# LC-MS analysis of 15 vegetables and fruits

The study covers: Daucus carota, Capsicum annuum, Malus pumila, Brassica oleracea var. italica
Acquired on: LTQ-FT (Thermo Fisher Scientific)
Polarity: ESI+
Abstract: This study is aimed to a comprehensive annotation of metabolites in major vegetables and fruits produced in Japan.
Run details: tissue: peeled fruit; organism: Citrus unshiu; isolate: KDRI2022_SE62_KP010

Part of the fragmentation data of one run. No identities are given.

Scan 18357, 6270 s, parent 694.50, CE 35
[607.31] 53
[663.37] 1000
[664.38] 242

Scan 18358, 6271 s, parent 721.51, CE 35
[591.29] 474
[633.65] 460
[647.50] 556
[660.60] 494
[661.61] 1000
[671.32] 670
[675.54] 521
[689.49] 780
[702.67] 760
[703.51] 570

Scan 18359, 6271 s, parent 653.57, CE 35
[201.02] 228
[341.18] 279
[383.27] 1000
[389.12] 193
[401.19] 304
[523.41] 244
[565.27] 215
[579.30] 236
[593.37] 241
[635.50] 428

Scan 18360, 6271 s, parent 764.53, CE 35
[675.90] 400
[697.41] 542
[703.79] 935
[704.64] 331
[705.53] 362
[714.69] 434
[715.53] 299
[733.62] 344
[745.66] 1000
[746.49] 436

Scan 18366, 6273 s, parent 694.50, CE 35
[607.37] 69
[663.34] 1000
[664.39] 327

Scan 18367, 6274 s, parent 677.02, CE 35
[588.54] 310
[603.35] 279
[616.68] 739
[617.53] 580
[618.64] 598
[619.49] 524
[640.68] 279
[645.10] 296
[658.63] 1000
[659.58] 843

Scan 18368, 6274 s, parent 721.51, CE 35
[547.35] 391
[575.62] 442
[591.40] 657
[633.62] 514
[647.63] 460
[660.75] 620
[661.58] 891
[689.45] 933
[702.52] 1000
[703.47] 850

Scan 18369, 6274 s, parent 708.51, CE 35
[607.32] 116
[608.30] 67
[663.38] 1000
[664.40] 358

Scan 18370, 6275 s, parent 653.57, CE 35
[200.94] 244
[232.98] 196
[369.34] 340
[383.38] 1000
[389.17] 207
[401.18] 307
[579.33] 377
[593.25] 193
[603.49] 222
[635.50] 532

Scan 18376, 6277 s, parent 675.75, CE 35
[517.47] 201
[585.66] 164
[587.49] 192
[601.38] 347
[615.52] 1000
[617.61] 480
[629.41] 247
[631.46] 322
[639.52] 202
[657.53] 751

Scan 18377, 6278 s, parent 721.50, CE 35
[507.42] 394
[591.50] 480
[633.48] 733
[660.48] 668
[661.48] 542
[671.52] 572
[675.56] 487
[689.37] 954
[702.69] 588
[703.74] 1000

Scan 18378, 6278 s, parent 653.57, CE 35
[373.22] 184
[383.37] 1000
[389.28] 274
[401.38] 398
[407.08] 231
[477.37] 234
[579.24] 343
[593.31] 272
[595.41] 224
[635.46] 669

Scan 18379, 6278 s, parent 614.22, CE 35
[333.24] 316
[483.57] 350
[513.35] 385
[525.44] 354
[555.42] 357
[563.99] 355
[569.48] 382
[582.35] 283
[595.45] 1000
[596.42] 353

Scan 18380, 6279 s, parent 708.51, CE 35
[607.33] 147
[608.38] 52
[663.38] 1000
[664.39] 394

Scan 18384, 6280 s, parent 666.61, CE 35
[519.45] 198
[599.34] 196
[608.36] 281
[610.43] 340
[617.35] 584
[621.14] 207
[634.78] 470
[635.63] 267
[648.53] 1000
[649.39] 226

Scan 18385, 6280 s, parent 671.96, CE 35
[481.34] 272
[541.33] 256
[583.63] 326
[597.22] 580
[611.57] 326
[613.49] 695
[626.75] 266
[637.70] 259
[653.57] 1000
[654.58] 252

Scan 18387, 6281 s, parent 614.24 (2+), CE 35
[307.44] 626
[325.29] 397
[367.08] 487
[439.29] 436
[555.37] 573
[556.33] 452
[564.45] 459
[567.58] 896
[595.46] 1000
[596.60] 601

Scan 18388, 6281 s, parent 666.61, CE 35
[311.42] 408
[445.32] 433
[579.44] 486
[593.18] 793
[607.39] 635
[621.46] 550
[633.44] 555
[635.20] 443
[636.53] 525
[649.66] 1000

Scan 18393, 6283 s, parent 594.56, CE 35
[330.32] 95
[576.65] 1000
[577.62] 76

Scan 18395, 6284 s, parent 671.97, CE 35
[399.26] 272
[467.29] 265
[583.41] 316
[597.36] 395
[612.98] 392
[613.64] 646
[622.47] 312
[626.44] 373
[627.65] 271
[653.66] 1000

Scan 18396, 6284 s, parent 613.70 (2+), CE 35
[307.37] 719
[333.12] 532
[379.45] 505
[500.52] 628
[553.37] 903
[555.39] 506
[567.42] 923
[582.47] 533
[595.52] 1000
[596.55] 775

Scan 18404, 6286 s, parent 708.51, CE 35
[607.50] 128
[663.37] 1000

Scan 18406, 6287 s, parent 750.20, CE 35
[575.62] 383
[619.24] 568
[645.55] 282
[675.37] 285
[687.58] 257
[689.53] 840
[700.69] 492
[701.45] 260
[731.54] 1000
[732.68] 347

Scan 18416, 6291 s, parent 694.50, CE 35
[607.35] 72
[663.35] 1000

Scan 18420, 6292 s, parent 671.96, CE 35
[292.96] 179
[397.18] 189
[409.09] 184
[483.29] 185
[541.26] 344
[611.49] 347
[613.41] 631
[627.46] 221
[653.55] 1000
[654.61] 208

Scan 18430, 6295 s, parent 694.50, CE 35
[607.37] 78
[663.34] 1000

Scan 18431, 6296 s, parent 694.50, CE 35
[607.40] 59
[645.39] 32
[663.34] 1000
[664.38] 332

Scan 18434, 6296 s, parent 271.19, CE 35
[136.90] 244
[158.05] 327
[170.95] 354
[200.11] 284
[212.95] 1000
[229.06] 703
[234.66] 937
[253.21] 303
[254.10] 284
[271.02] 327

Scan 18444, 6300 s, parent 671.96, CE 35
[347.68] 693
[362.26] 304
[395.13] 459
[465.12] 429
[545.50] 833
[613.47] 427
[653.60] 1000

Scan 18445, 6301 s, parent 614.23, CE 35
[264.17] 231
[359.41] 527
[377.10] 423
[484.60] 1000
[506.78] 240
[521.20] 349
[547.54] 475
[578.97] 337
[597.06] 400

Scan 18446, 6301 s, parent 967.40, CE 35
[865.62] 1000

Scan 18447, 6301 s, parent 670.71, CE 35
[253.26] 860
[254.81] 704
[264.76] 324
[294.62] 862
[435.37] 395
[446.42] 133
[523.13] 224
[579.63] 1000
[617.76] 383
[622.20] 755

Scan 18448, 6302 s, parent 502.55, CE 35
[154.27] 163
[210.12] 180
[260.06] 176
[351.24] 248
[385.76] 167
[395.27] 466
[407.56] 363
[442.70] 198
[456.03] 324
[485.95] 1000

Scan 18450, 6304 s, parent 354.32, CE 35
[295.21] 50
[313.19] 1000
[331.00] 398

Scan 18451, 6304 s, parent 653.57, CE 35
[218.85] 207
[271.39] 146
[345.05] 168
[383.42] 405
[400.82] 221
[559.52] 307
[605.45] 162
[635.51] 1000
[641.53] 291
[645.58] 158

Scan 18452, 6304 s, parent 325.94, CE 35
[268.20] 77
[269.20] 279
[270.20] 37
[284.72] 1000
[285.40] 33

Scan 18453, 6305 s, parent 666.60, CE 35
[372.73] 469
[411.77] 766
[538.09] 451
[553.95] 403
[619.78] 735
[625.05] 449
[625.68] 615
[648.46] 1000
[654.33] 974
[666.29] 499

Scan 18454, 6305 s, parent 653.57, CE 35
[243.34] 225
[266.19] 342
[353.96] 287
[382.97] 260
[383.85] 224
[541.16] 295
[613.20] 1000
[625.26] 234
[636.12] 789
[643.35] 401

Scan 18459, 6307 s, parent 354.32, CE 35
[295.26] 57
[313.12] 1000
[331.02] 388

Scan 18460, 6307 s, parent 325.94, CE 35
[213.19] 61
[268.12] 215
[269.16] 1000
[270.13] 120
[280.32] 37
[284.73] 642
[302.91] 89
[305.52] 42
[307.06] 53
[307.99] 75

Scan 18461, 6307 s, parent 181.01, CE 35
[139.82] 1000
[162.94] 36

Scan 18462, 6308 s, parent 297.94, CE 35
[108.02] 161
[256.86] 1000
[274.75] 151
[276.64] 238
[279.16] 152
[279.96] 143
[282.14] 200
[283.42] 191
[288.96] 877
[289.74] 440

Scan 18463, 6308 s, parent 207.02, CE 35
[165.83] 1000
[183.68] 44

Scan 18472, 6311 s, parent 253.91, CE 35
[196.86] 40
[210.06] 55
[212.84] 1000
[214.82] 91
[223.83] 375
[224.99] 62
[226.00] 48
[230.76] 192
[236.13] 118

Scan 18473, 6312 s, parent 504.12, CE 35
[238.07] 282
[266.12] 381
[395.11] 545
[460.18] 184
[462.70] 262
[475.62] 167
[476.29] 153
[486.18] 1000
[487.21] 287
[504.32] 309

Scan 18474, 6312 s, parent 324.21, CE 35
[268.15] 1000
[282.94] 32

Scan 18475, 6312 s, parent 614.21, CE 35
[523.79] 408
[541.16] 188
[542.82] 141
[572.61] 1000
[573.70] 389
[590.44] 157
[593.36] 343
[594.07] 246
[595.75] 125
[599.56] 153

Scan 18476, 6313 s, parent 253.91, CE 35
[161.02] 38
[213.82] 1000
[224.76] 49
[231.72] 205
[236.01] 107
[237.11] 207

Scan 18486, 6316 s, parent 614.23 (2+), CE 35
[523.76] 746
[564.57] 399
[565.29] 641
[569.09] 251
[572.69] 579
[577.72] 462
[593.98] 1000
[595.69] 237
[596.64] 263
[605.28] 284

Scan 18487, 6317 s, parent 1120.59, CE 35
[348.96] 413
[767.11] 352
[779.19] 292
[878.08] 1000
[890.28] 855
[990.09] 766
[1025.92] 354
[1040.58] 213
[1058.14] 327
[1104.03] 195

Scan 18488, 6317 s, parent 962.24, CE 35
[815.34] 666
[820.64] 915
[859.88] 277
[870.96] 407
[873.76] 146
[881.35] 376
[888.39] 457
[889.37] 443
[916.46] 138
[948.99] 1000

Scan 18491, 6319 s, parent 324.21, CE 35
[212.10] 32
[268.15] 1000

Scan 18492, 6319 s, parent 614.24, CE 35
[523.74] 1000
[541.20] 329
[572.75] 402
[573.71] 658
[574.77] 449
[577.01] 628
[595.97] 730
[596.82] 408
[598.74] 352
[613.98] 406

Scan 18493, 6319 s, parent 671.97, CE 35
[510.29] 420
[630.65] 1000
[631.63] 650
[643.43] 419
[649.54] 328
[652.82] 334
[653.80] 567
[654.71] 792
[658.36] 461
[660.51] 511

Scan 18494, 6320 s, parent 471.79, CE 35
[372.53] 256
[427.59] 602
[430.54] 1000
[431.80] 691
[444.50] 245
[449.76] 498
[450.77] 308
[453.26] 313
[459.78] 336
[472.05] 375

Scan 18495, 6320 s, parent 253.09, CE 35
[150.80] 469
[207.03] 88
[209.10] 97
[211.91] 308
[225.10] 450
[229.91] 103
[232.36] 117
[234.81] 1000
[243.60] 206
[253.03] 278

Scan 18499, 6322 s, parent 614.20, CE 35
[523.79] 899
[524.78] 872
[541.63] 1000
[542.33] 712
[557.15] 783
[571.35] 914
[572.75] 656
[593.64] 786
[595.30] 789
[600.67] 692

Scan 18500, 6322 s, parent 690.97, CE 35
[611.12] 535
[611.89] 337
[645.43] 752
[647.39] 330
[649.67] 926
[650.51] 1000
[661.36] 367
[668.67] 581
[669.65] 974
[683.74] 581

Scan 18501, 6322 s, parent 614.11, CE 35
[477.79] 200
[523.67] 408
[533.90] 269
[542.45] 191
[577.75] 264
[584.93] 1000
[591.65] 342
[593.82] 231
[596.66] 371
[599.44] 348

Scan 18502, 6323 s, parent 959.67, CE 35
[859.91] 427
[888.21] 535
[895.00] 1000
[923.44] 503
[931.10] 268
[932.41] 484
[936.65] 786
[949.95] 151

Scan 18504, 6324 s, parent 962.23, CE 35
[770.69] 775
[824.88] 437
[871.45] 657
[872.64] 375
[882.26] 336
[915.46] 305
[939.89] 1000

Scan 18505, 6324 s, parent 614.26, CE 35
[523.71] 1000
[524.87] 293
[527.59] 264
[567.63] 392
[577.67] 312
[582.18] 269
[586.23] 285
[593.72] 382
[600.87] 760
[604.92] 335

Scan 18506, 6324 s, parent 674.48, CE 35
[382.12] 331
[628.59] 354
[632.64] 181
[633.65] 1000
[643.67] 911
[646.01] 729
[647.03] 367
[649.86] 297
[655.26] 849
[656.57] 254

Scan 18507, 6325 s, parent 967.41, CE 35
[665.92] 470
[666.79] 378
[745.78] 393
[874.66] 141
[885.00] 630
[905.76] 183
[924.46] 884
[927.96] 297
[942.54] 1000

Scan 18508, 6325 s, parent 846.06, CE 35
[646.57] 133
[657.82] 128
[766.82] 747
[799.79] 1000
[803.01] 668
[805.79] 683
[809.27] 694
[817.53] 115
[827.48] 649

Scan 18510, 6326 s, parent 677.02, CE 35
[523.37] 686
[590.00] 439
[596.55] 573
[600.38] 894
[618.08] 299
[632.79] 271
[639.64] 883
[649.78] 1000
[651.45] 386
[655.88] 461

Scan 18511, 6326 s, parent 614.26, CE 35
[523.70] 1000
[541.83] 166
[552.86] 126
[567.70] 196
[588.17] 165
[592.13] 238
[595.64] 147
[596.85] 109
[598.56] 152
[605.63] 131

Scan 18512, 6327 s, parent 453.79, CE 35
[319.84] 33
[363.90] 1000
[379.82] 48
[381.27] 56
[408.88] 273
[438.88] 40

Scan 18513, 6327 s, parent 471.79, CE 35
[306.16] 377
[367.46] 347
[410.97] 509
[430.11] 501
[431.44] 809
[449.42] 700
[453.91] 787
[457.43] 963
[462.40] 537
[471.47] 1000

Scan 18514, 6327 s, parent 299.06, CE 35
[248.51] 113
[254.93] 154
[257.92] 158
[267.04] 114
[269.05] 118
[281.14] 1000
[285.55] 119
[289.76] 748
[290.45] 382
[299.40] 165

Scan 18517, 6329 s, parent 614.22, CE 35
[523.80] 1000
[524.77] 413
[541.65] 240
[555.77] 484
[565.90] 497
[573.23] 374
[585.78] 271
[593.63] 524
[596.67] 392
[601.38] 360

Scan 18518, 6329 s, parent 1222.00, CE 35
[778.26] 145
[878.13] 179
[879.09] 121
[958.23] 114
[977.75] 321
[989.92] 247
[991.33] 132
[1090.05] 1000
[1091.10] 531
[1222.01] 550

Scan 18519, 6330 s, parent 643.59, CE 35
[569.61] 428
[597.55] 582
[598.22] 316
[602.55] 744
[604.22] 694
[628.17] 1000
[630.13] 453
[636.04] 635
[641.04] 676
[643.38] 484

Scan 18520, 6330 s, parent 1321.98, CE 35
[857.75] 44
[878.02] 224
[990.12] 420
[1078.12] 205
[1079.36] 63
[1090.05] 439
[1091.00] 168
[1190.03] 1000
[1270.53] 41
[1322.05] 986

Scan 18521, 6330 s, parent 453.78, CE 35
[363.91] 1000
[379.84] 63
[408.95] 201
[435.74] 35
[438.97] 37

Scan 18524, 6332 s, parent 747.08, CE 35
[457.03] 211
[610.25] 931
[649.34] 1000
[657.57] 267
[666.59] 467
[684.03] 700
[698.37] 271
[703.40] 904
[716.55] 326
[722.91] 183

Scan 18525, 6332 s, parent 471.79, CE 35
[333.33] 382
[347.19] 348
[400.99] 364
[408.57] 395
[425.16] 312
[431.75] 1000
[443.27] 396
[453.63] 661
[462.32] 703
[471.84] 325

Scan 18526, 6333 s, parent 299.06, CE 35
[254.94] 114
[271.13] 203
[272.09] 172
[275.22] 106
[281.06] 1000
[283.22] 91
[284.61] 168
[285.30] 102
[290.41] 491
[299.13] 266

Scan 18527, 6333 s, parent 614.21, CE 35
[523.73] 1000
[528.75] 228
[539.99] 178
[541.42] 286
[567.69] 147
[573.74] 196
[575.30] 225
[583.64] 220
[601.11] 562
[604.99] 183

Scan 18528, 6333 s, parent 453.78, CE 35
[319.89] 30
[363.88] 1000
[379.87] 59
[381.49] 44
[408.77] 235
[425.43] 32
[435.85] 38
[438.47] 34

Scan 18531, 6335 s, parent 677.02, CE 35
[586.10] 292
[596.55] 552
[615.15] 427
[631.61] 367
[640.38] 1000
[650.24] 395
[662.52] 690
[663.61] 265
[666.37] 629
[676.71] 399

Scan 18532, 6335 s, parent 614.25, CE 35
[307.41] 263
[523.86] 320
[524.86] 403
[541.11] 1000
[568.42] 817
[569.58] 398
[590.45] 368
[600.60] 257
[602.13] 257
[606.88] 320

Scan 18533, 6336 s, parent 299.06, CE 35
[254.72] 110
[257.83] 173
[262.06] 109
[270.77] 110
[280.92] 1000
[284.59] 105
[289.96] 802
[290.85] 151
[293.47] 148
[299.34] 106

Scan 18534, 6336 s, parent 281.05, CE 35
[249.03] 73
[262.90] 100
[265.05] 1000
[266.10] 46
[267.10] 32

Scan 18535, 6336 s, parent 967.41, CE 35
[665.78] 346
[740.36] 1000
[878.24] 490
[923.49] 855
[939.79] 258
[953.15] 332

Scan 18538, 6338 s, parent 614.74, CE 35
[524.76] 98
[525.61] 276
[533.22] 454
[535.72] 1000
[553.69] 146
[568.16] 266
[573.75] 181
[577.80] 121
[586.03] 218
[601.37] 122

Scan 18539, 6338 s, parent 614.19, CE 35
[413.43] 326
[523.91] 1000
[541.37] 368
[542.80] 399
[551.66] 426
[577.71] 770
[585.60] 396
[593.66] 446
[595.53] 407
[609.58] 412

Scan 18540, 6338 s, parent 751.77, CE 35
[646.63] 188
[661.30] 122
[674.26] 383
[704.79] 254
[708.58] 396
[714.29] 1000
[715.28] 338
[724.63] 284
[733.29] 130
[736.80] 109

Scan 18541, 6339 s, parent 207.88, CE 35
[179.95] 31
[189.77] 1000
[191.10] 75
[198.91] 32
[207.85] 102

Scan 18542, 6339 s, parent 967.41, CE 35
[667.48] 950
[887.75] 1000
[922.69] 875
[926.90] 199

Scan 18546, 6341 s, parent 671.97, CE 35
[567.81] 339
[581.79] 317
[592.59] 344
[597.87] 160
[599.46] 344
[631.69] 667
[636.23] 424
[644.69] 1000
[646.73] 164
[656.48] 308

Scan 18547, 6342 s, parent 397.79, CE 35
[256.84] 91
[281.10] 74
[356.54] 43
[370.26] 78
[375.40] 65
[377.82] 65
[379.90] 1000
[384.27] 66
[392.72] 42
[397.93] 63

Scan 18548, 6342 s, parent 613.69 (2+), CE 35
[264.27] 261
[523.85] 1000
[524.78] 166
[539.67] 175
[541.72] 347
[554.53] 186
[568.55] 195
[577.16] 655
[599.63] 389
[603.68] 234

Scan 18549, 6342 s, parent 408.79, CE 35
[318.84] 1000
[364.26] 100
[390.87] 37

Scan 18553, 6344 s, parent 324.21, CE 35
[212.10] 42
[268.13] 1000
[306.84] 35

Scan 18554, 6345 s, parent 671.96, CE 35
[567.48] 275
[581.70] 490
[586.10] 661
[591.78] 360
[607.58] 244
[632.18] 660
[643.64] 468
[653.63] 1000
[657.64] 790

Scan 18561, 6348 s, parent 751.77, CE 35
[621.70] 578
[638.20] 394
[677.68] 200
[705.38] 457
[708.60] 475
[709.94] 669
[714.23] 1000
[724.37] 414
[736.06] 924
[751.50] 371
